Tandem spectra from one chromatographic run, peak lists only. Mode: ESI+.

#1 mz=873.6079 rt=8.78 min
**Mid (5-20%)** 175.139 184.082 309.282 310.280 312.295 371.206 602.470 615.334 707.488 787.511 843.534 863.584 870.075 870.711 871.078 871.117 871.687 872.055
**High (above 20% of base peak)** 869.575 870.572 871.617 873.609

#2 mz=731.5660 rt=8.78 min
**Mid (5-20%)** 89.057 141.088 173.126 187.130 227.203 233.179 271.110 277.218 293.187 307.256 311.293 411.366 713.461 727.270 727.571 727.976 728.506 728.985 729.823 729.976
**High (above 20% of base peak)** 729.553 731.565

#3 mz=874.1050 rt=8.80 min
**Low (below 5%)** 115.072 175.130 307.264 311.298 791.506 870.705
**Mid (5-20%)** 184.072 211.135 249.191 283.263 309.280 312.296 869.698 870.068 870.576 871.080 871.126 871.697 872.137 872.459
**High (above 20% of base peak)** 871.613 874.104

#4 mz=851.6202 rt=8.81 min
**Mid (5-20%)** 157.127 199.131 215.119 262.193 349.201 505.358 767.506 769.021 847.690 850.055
**High (above 20% of base peak)** 117.088 175.130 233.171 291.216 307.265 309.279 847.564 848.063 848.561 849.074 849.552 849.614

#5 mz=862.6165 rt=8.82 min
**Mid (5-20%)** 331.737 860.051
**High (above 20% of base peak)** 115.074 117.091 145.125 175.131 185.117 186.122 215.144 244.164 273.184 302.210 307.260 309.276 390.279 858.577 859.081 859.571 859.637 860.545 861.037 862.626

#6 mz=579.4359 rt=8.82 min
**Low (below 5%)** 87.042 115.074 163.106 555.375
**Mid (5-20%)** 81.028 117.092 143.103 175.137 199.106 220.174 247.826 256.201 273.184 341.337 357.261 408.256 543.464 544.509 576.421 577.325 577.381
**High (above 20% of base peak)** 579.433

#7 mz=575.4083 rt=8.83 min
**High (above 20% of base peak)** 87.043 89.058 97.063 108.085 115.074 117.089 157.105 171.130 215.143 267.149 283.268 410.241 413.373 502.398 527.362 572.035 572.423 573.032 573.412 573.464 573.889 575.412

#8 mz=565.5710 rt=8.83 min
**Mid (5-20%)** 85.109 117.088 223.169 280.267 281.272 281.297 282.217 283.280 285.206 309.327 327.338 329.225 331.219 365.171 399.374 563.526
**High (above 20% of base peak)** 282.279 299.303 310.312 311.316 563.371 565.564

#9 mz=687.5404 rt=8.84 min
**Low (below 5%)** 109.061 117.091 176.138 245.140 246.187 251.181 322.986 333.188 390.831 401.263 442.329 444.933 447.327 609.533 653.414 684.479 684.520
**Mid (5-20%)** 83.081 684.430 685.965
**High (above 20% of base peak)** 685.523 687.539

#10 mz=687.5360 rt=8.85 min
**Low (below 5%)** 85.098 89.058 99.043 108.085 127.107 133.121 166.125 184.220 307.263 309.298 429.324 463.320 524.354 639.453 643.014 648.372 684.441 684.963
**Mid (5-20%)** 684.513 685.458
**High (above 20% of base peak)** 685.526 687.539

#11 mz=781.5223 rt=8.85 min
**Mid (5-20%)** 157.120 186.127 187.137 215.146 225.060 226.045 279.175 289.182 355.067 356.126 357.095 360.027 483.309 777.997 779.008 779.091 780.002
**High (above 20% of base peak)** 309.278 777.528 778.533 779.499 781.520

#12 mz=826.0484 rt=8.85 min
**Mid (5-20%)** 175.133 217.147 236.149 244.203 307.258 310.288 323.264 525.354 539.891 737.500 740.982 746.497 786.794 806.062
**High (above 20% of base peak)** 101.057 309.276 738.003 822.547 823.034 823.502 824.063 826.045

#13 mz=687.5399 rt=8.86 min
**Low (below 5%)** 81.069 178.114 180.112 204.154 241.889 309.277 311.292 331.227 343.197 347.183 365.200 496.306 647.409 666.124 684.438 684.558 684.981 685.336 685.958
**Mid (5-20%)** 307.261 685.523
**High (above 20% of base peak)** 687.539

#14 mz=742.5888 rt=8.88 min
**Mid (5-20%)** 177.111 250.255 280.265 307.256 309.278 429.095 505.114 544.507 580.528 726.596 738.499 738.759 739.508 740.468 740.511 740.605
**High (above 20% of base peak)** 262.255 263.256 562.521 563.524 724.575 725.577

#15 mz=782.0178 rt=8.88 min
**Mid (5-20%)** 79.062 133.085 234.836 302.203 307.261 308.267 323.261 365.226 394.218 502.282 777.993 778.031 778.494 778.564 779.009 779.880 780.023
**High (above 20% of base peak)** 309.272 778.606 779.544 780.512 782.014

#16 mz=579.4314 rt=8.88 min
**Low (below 5%)** 83.084 105.046 115.072 121.100 214.141 262.244 269.179 282.279 309.278 323.303 325.838 327.268 383.263 399.381 405.220 448.244 449.304 542.301 576.510
**Mid (5-20%)** 577.385 577.456
**High (above 20% of base peak)** 579.433

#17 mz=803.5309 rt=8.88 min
**Mid (5-20%)** 115.058 133.102 175.136 233.171 283.262 308.263 310.295 311.296 376.270 715.951 724.986 725.483 800.025 800.504 800.555 801.021 801.494
**High (above 20% of base peak)** 184.075 309.281 799.560 801.572 803.537

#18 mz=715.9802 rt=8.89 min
**Mid (5-20%)** 81.068 105.073 133.090 209.068 265.258 284.261 299.236 307.266 308.263 347.199 467.336 663.449 667.149 712.473 714.161
**High (above 20% of base peak)** 309.279 713.452 713.518 713.967 714.000 714.465 715.981

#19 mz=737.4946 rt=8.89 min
**Mid (5-20%)** 193.192 205.810 206.137 239.164 262.126 262.254 283.273 290.208 307.263 310.291 411.351 511.854 716.730 718.003 733.528 734.496 735.003 735.972
**High (above 20% of base peak)** 309.275 735.478 735.510 737.489

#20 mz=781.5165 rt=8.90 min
**Mid (5-20%)** 125.095 175.134 217.105 283.259 298.929 307.261 310.277 643.101 689.490 762.951 777.519 777.571 778.035 778.479 778.533 778.928 779.526 779.584 779.998
**High (above 20% of base peak)** 309.280 779.016 781.517

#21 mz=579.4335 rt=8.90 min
**Low (below 5%)** 85.095 121.097 123.114 141.091 186.113 190.899 198.108 257.226 272.166 277.726 282.279 285.063 307.225 457.244 556.112 561.446 569.450 576.413 576.514 577.322
**Mid (5-20%)** 577.379
**High (above 20% of base peak)** 579.433

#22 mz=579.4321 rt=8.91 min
**Low (below 5%)** 97.100 111.119 117.089 149.097 172.125 173.115 185.113 188.959 200.072 273.183 287.176 315.309 326.294 341.338 397.336 399.384 504.339 519.432 525.374 576.417
**Mid (5-20%)** 577.383
**High (above 20% of base peak)** 579.434

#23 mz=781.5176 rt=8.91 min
**Mid (5-20%)** 162.134 187.075 283.270 307.266 310.286 311.286 323.259 338.924 700.803 702.482 777.487 777.555 778.035 778.523 778.582 779.038 779.088 779.500 779.551 779.603
**High (above 20% of base peak)** 309.279 781.518

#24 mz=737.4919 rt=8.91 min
**Mid (5-20%)** 89.059 117.090 211.171 228.092 262.255 279.234 283.267 291.202 299.067 307.267 309.276 311.290 323.265 367.342 668.976 733.538 734.453 734.514 734.581 735.013
**High (above 20% of base peak)** 735.495 737.486

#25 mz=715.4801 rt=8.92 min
**Low (below 5%)** 711.459 713.588
**Mid (5-20%)** 85.103 151.111 294.116 299.234 308.269 310.294 323.250 328.258 399.395 510.316 557.419 654.449 711.986 712.536 712.986 713.469 713.516
**High (above 20% of base peak)** 307.263 309.273 715.474

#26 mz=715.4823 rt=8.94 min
**Low (below 5%)** 117.087 144.097 215.128 231.239 518.858 602.422 677.974 680.186 695.993 712.537
**Mid (5-20%)** 119.085 137.106 307.268 308.266 309.282 323.263 712.432 712.983 713.469 713.527 713.942
**High (above 20% of base peak)** 715.484

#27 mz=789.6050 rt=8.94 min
**Low (below 5%)** 135.119 157.123 201.110 235.165 309.268 367.210 377.242 467.297 511.338 611.935 787.495 788.010
**Mid (5-20%)** 311.293 624.477 728.494 728.982 785.516 785.581 786.594 787.008
**High (above 20% of base peak)** 787.588 789.608

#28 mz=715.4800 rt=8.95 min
**Low (below 5%)** 117.089 129.110 157.100 310.283 323.258 389.194 444.344 695.975 711.488 711.526 712.413 712.468 713.583
**Mid (5-20%)** 133.086 283.269 307.268 711.983 712.506 713.014
**High (above 20% of base peak)** 309.280 713.509 715.478

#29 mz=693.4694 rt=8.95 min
**Mid (5-20%)** 117.098 119.085 183.216 190.135 197.144 214.891 245.218 266.255 277.223 307.257 367.355 371.291 521.388 647.433 690.441 691.428 691.958
**High (above 20% of base peak)** 309.283 411.131 690.505 691.499 693.467

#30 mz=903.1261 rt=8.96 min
**Mid (5-20%)** 117.088 288.162 302.215 309.281 311.297 345.233 447.306 585.409 647.418 818.530 821.532 822.532 884.558 899.588 899.656 900.063 901.086 901.151
**High (above 20% of base peak)** 900.589 900.687 901.620 903.127

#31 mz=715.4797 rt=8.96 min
**Low (below 5%)** 115.075 133.079 137.128 237.161 280.232 323.259 331.203 421.370 711.540 711.948 712.978 713.241 713.317
**Mid (5-20%)** 117.087 283.271 307.265 309.276 310.285 695.478 712.536 713.507
**High (above 20% of base peak)** 715.479

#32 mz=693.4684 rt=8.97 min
**Mid (5-20%)** 117.086 135.118 175.140 204.155 255.171 277.730 283.267 307.268 323.301 341.340 367.349 368.295 374.201 391.255 559.538 690.462 690.997 691.142 691.441
**High (above 20% of base peak)** 309.281 691.483 693.470

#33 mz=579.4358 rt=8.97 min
**Low (below 5%)** 89.058 103.073 133.087 137.062 181.184 182.977 198.184 207.013 211.111 253.108 307.272 309.319 310.136 357.261 358.259 368.317 451.225 562.489 577.327 577.483
**Mid (5-20%)** 577.383
**High (above 20% of base peak)** 579.436

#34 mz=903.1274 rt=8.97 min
**Low (below 5%)** 321.279 473.860 565.372 569.229 823.066 842.189 853.457 878.586
**Mid (5-20%)** 127.072 215.138 307.264 309.281 337.239 618.354 787.557 815.134 899.104 899.910 900.134 900.664 901.105
**High (above 20% of base peak)** 903.128

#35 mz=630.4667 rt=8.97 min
**Mid (5-20%)** 85.031 99.117 133.085 186.126 233.157 283.265 287.147 288.288 304.696 306.212 313.279 320.263 427.355 437.226 602.339 611.313 627.259 627.441 628.424 628.487
**High (above 20% of base peak)** 627.482 630.466

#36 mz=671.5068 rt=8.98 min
**Low (below 5%)** 115.074 139.139 163.140 186.125 248.178 251.090 310.271 317.261 341.732 369.219 668.458 668.493 668.961 669.169
**Mid (5-20%)** 133.084 283.267 307.266 309.275 669.375 669.464 669.497
**High (above 20% of base peak)** 671.510

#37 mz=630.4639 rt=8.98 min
**Low (below 5%)** 81.073 94.068 609.414
**Mid (5-20%)** 147.119 214.138 228.143 307.268 309.273 313.270 323.267 349.281 375.235 413.382 613.080 614.398 627.296 627.942 628.924
**High (above 20% of base peak)** 627.432 627.480 628.486 630.471

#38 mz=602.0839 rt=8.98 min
**Mid (5-20%)** 81.029 175.132 186.124 187.147 244.161 247.160 247.828 273.188 302.216 316.062 317.169 340.241 367.355 389.247 408.326 409.275 412.315 413.360 588.534 600.407
**High (above 20% of base peak)** 411.363 412.363

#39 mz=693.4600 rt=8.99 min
**Low (below 5%)** 89.060 161.060 173.098 183.141 441.306 610.539 690.680 691.116 691.940
**Mid (5-20%)** 117.091 175.133 277.224 280.263 307.260 309.279 311.288 335.263 575.077 690.491 691.415 691.463
**High (above 20% of base peak)** 693.466

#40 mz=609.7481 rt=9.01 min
**Mid (5-20%)** 107.083 108.090 117.091 236.157 247.831 285.198 323.089 329.231 364.926 401.312 482.239 505.321 554.385 582.389 588.537 606.285 606.387 606.429 607.404 607.495 607.939
**High (above 20% of base peak)** 609.743

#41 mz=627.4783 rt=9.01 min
**Mid (5-20%)** 117.088 149.119 164.142 245.941 254.924 279.177 287.960 292.000 292.228 320.274 331.964 415.982 422.992 542.008 588.529 620.245 623.000 624.441 625.309
**High (above 20% of base peak)** 624.034 625.040 627.480

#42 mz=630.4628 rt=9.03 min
**Low (below 5%)** 127.145 190.901 253.139 266.250 282.700 283.258 333.287 347.089 349.779 421.396 517.867 557.614 627.941
**Mid (5-20%)** 155.180 293.874 547.367 627.303 627.424 628.410 628.506
**High (above 20% of base peak)** 627.486 630.467

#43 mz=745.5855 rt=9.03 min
**Low (below 5%)** 89.061 115.070 195.108 252.052 285.215 324.269 483.820 535.300 607.390 702.983 739.787 743.199
**Mid (5-20%)** 309.279 323.255 741.998 743.389 743.449 743.487 743.640 743.999
**High (above 20% of base peak)** 743.559 745.583

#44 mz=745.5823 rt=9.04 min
**Low (below 5%)** 108.085 117.088 133.081 212.989 263.234 277.229 308.294 351.226 445.964 501.269 684.451 741.474 741.551 741.973 741.998 743.018
**Mid (5-20%)** 309.279 742.499 743.491 744.009
**High (above 20% of base peak)** 743.575 745.581

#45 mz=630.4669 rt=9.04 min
**Low (below 5%)** 100.106 103.077 191.019 196.138 245.173 251.088 287.176 297.193 298.251 309.277 320.265 353.325 384.128 492.469 609.415 627.304 627.536 628.453 628.503
**Mid (5-20%)** 627.435 627.921
**High (above 20% of base peak)** 630.468

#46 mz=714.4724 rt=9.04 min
**Mid (5-20%)** 89.059 111.117 118.091 121.076 214.155 217.161 221.149 261.228 309.284 323.252 388.141 482.811 563.376 710.820 711.540 711.991 712.505 712.686 712.784
**High (above 20% of base peak)** 117.090 711.483 714.469

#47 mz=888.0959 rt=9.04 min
**Mid (5-20%)** 117.085 272.169 392.318 561.358 603.898 737.502 781.534 795.526 801.514 864.595
**High (above 20% of base peak)** 115.075 186.124 244.164 273.187 307.269 309.274 802.509 876.073 885.577 885.621 886.095 888.108

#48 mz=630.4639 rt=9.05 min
**Low (below 5%)** 103.073 123.120 170.086 183.058 229.128 261.136 283.269 295.116 302.203 302.708 309.280 332.214 389.335 407.300 578.583 604.404 624.618 626.920 627.932
**Mid (5-20%)** 627.426 628.452
**High (above 20% of base peak)** 630.467

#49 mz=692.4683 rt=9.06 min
**Mid (5-20%)** 85.097 89.057 117.091 123.035 157.085 195.803 283.263 311.288 324.267 368.105 485.326 688.749 690.492 690.651
**High (above 20% of base peak)** 175.140 277.223 309.275 385.368 688.966 689.498 690.457 692.465

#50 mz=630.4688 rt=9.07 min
**Low (below 5%)** 81.029 89.055 101.075 117.089 179.115 186.121 215.143 279.198 283.269 349.783 385.375 386.373 389.235 526.979 627.347 628.087 628.516
**Mid (5-20%)** 627.414 627.930 628.418 628.755
**High (above 20% of base peak)** 630.467

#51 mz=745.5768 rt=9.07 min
**Low (below 5%)** 82.943 89.059 100.082 115.043 166.127 177.160 299.740 309.282 339.188 505.323 693.138 738.026 741.512 742.512
**Mid (5-20%)** 267.234 453.305 668.656 743.499 743.570 743.754 744.018
**High (above 20% of base peak)** 745.581

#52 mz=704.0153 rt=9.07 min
**Mid (5-20%)** 115.072 133.082 177.127 183.137 229.157 279.240 283.258 307.267 309.293 417.234 446.283 542.949 559.511 691.369 700.973 701.044 701.992
**High (above 20% of base peak)** 117.088 701.469 701.524 702.472 704.018

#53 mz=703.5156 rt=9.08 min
**Mid (5-20%)** 99.072 117.088 147.115 173.078 217.020 247.038 257.195 259.267 283.263 307.249 335.272 361.228 376.268 417.229 661.481 683.393 700.476 700.963 701.035 701.542
**High (above 20% of base peak)** 701.465 703.512

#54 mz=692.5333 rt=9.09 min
**High (above 20% of base peak)** 87.042 89.059 130.111 161.965 166.127 195.111 221.117 261.222 277.217 309.274 310.286 341.338 459.357 657.450 681.995 688.961 689.553 689.976 690.348 690.494 690.542 690.968

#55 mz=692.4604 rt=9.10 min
**Mid (5-20%)** 81.025 97.065 135.089 215.145 239.123 299.111 341.337 351.742 371.796 385.359 409.293 469.246 524.352 689.467 690.560 690.819
**High (above 20% of base peak)** 190.902 221.140 306.247 309.274 688.975 692.456

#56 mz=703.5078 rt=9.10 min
**Mid (5-20%)** 137.108 166.128 204.156 233.171 309.282 331.210 364.292 379.113 390.286 482.234 524.320 532.445 643.454 700.416 700.472 700.796 700.975 701.031 701.551 701.970
**High (above 20% of base peak)** 701.487 703.510

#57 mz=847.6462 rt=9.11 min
**Low (below 5%)** 291.213 680.428 844.610
**Mid (5-20%)** 89.058 284.271 307.263 340.229 650.905 764.496 765.510 821.583 829.336 843.571 843.680 844.051 844.541 845.059 845.514 845.563 845.633 846.069
**High (above 20% of base peak)** 847.650

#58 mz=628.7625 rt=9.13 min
**Mid (5-20%)** 89.060 108.083 117.091 124.934 190.901 227.808 245.941 291.753 302.212 313.198 362.235 371.244 385.373 443.239 530.597 619.485 625.279 626.920
**High (above 20% of base peak)** 625.030 625.489 626.463 628.761

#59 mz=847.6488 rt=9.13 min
**Low (below 5%)** 253.152 259.849 315.872 323.295 773.759 800.854
**Mid (5-20%)** 115.080 159.139 233.175 515.238 645.451 803.221 843.526 843.589 844.067 845.045 845.233 845.552 846.090
**High (above 20% of base peak)** 844.550 845.639 847.650

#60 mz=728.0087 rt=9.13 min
**Mid (5-20%)** 725.231 726.394
**High (above 20% of base peak)** 89.056 117.091 213.108 230.102 262.255 309.275 310.312 312.114 525.414 622.388 683.431 724.480 724.548 724.998 725.466 725.532 725.572 726.018 726.472 728.007

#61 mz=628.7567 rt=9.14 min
**Low (below 5%)** 168.190 247.827 293.694 374.978 569.245 608.402 619.473
**Mid (5-20%)** 175.136 186.120 190.901 416.284 496.831 501.442 625.330 625.453 626.417 626.478 626.925
**High (above 20% of base peak)** 628.754

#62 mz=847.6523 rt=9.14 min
**Low (below 5%)** 108.085 191.104 244.165 284.873 439.290 471.251 490.327 762.522 789.889 792.850
**Mid (5-20%)** 267.844 309.274 311.298 386.391 843.556 843.620 844.043 844.541 845.046 845.551
**High (above 20% of base peak)** 845.638 847.648

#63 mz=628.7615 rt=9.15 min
**Low (below 5%)** 278.691 302.209
**Mid (5-20%)** 81.030 117.084 157.109 174.153 185.120 201.114 215.140 266.169 298.750 320.260 320.763 329.244 331.216 438.294 625.398 625.924 626.419 626.499 626.917
**High (above 20% of base peak)** 628.757
